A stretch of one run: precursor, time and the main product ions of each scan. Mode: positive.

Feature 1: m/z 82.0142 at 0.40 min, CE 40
55.0547,0.075
62.0243,0.540
71.0295,1.000
80.0349,0.035
82.0141,0.151

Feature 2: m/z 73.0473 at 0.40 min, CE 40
53.0397,0.022
55.0183,0.038
55.0548,0.554
56.0501,0.046
56.0583,0.030
58.0419,0.023
61.0109,0.123
62.0243,0.395
62.5251,0.043
62.9904,0.030
71.0296,1.000
71.5302,0.120
73.0473,0.657

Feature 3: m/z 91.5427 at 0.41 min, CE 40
57.9985,0.039
62.0240,0.087
65.0388,0.194
71.0296,0.174
72.9373,0.149
73.0472,1.000
74.0470,0.061
80.0371,0.070
82.0138,0.167

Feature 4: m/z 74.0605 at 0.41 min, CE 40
50.5162,0.019
56.0500,0.047
57.0341,0.085
58.0657,0.023
62.0243,0.333
62.5251,0.043
63.0233,0.049
71.0295,0.892
71.5302,0.115
72.0282,0.135
74.0604,1.000

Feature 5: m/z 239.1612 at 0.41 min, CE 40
84.0811,0.053
192.9825,0.036
193.1081,0.043
207.0378,0.029
239.1612,1.000

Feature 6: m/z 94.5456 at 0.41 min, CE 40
62.0242,0.360
63.0231,0.070
67.0548,0.049
71.0295,1.000
72.0282,0.169
80.0351,0.042
82.0143,0.074

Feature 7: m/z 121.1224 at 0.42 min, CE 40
93.0703,1.000

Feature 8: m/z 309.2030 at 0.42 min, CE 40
80.9481,0.079
108.8422,0.050
214.2408,0.066
280.9037,0.120
303.0680,0.092
309.2030,1.000

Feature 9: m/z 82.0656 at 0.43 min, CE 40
55.0548,0.072
62.0243,0.418
71.0295,1.000
80.0344,0.038

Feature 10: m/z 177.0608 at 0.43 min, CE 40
127.8299,0.042
131.0169,0.062
133.0369,0.086
158.9685,0.055
159.0155,0.079
159.9978,0.124
177.0608,1.000

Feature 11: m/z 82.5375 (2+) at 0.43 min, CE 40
55.0547,0.080
62.0243,0.384
62.5253,0.076
63.0232,0.043
71.0295,1.000
71.5301,0.176
72.0282,0.135
80.0350,0.043
100.0246,0.082

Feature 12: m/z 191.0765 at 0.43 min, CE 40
70.9806,0.009
88.9901,0.018
105.9635,0.006
107.0006,0.015
122.9245,0.120
149.0477,0.006
191.0762,1.000

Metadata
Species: Homo sapiens
Mass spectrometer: Thermo Orbitrap Exploris 120
Sample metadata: method: positive ion mode, C18; material: whole blood; chromatography: Reversed phase; ACQUITY UPLC BEH C18 (100 x 2.1mm,1.7um)
Title: Metabolomics characterization of blood samples from patients with maple syrup urine disease (MSUD) in comparison to healthy controls
Repository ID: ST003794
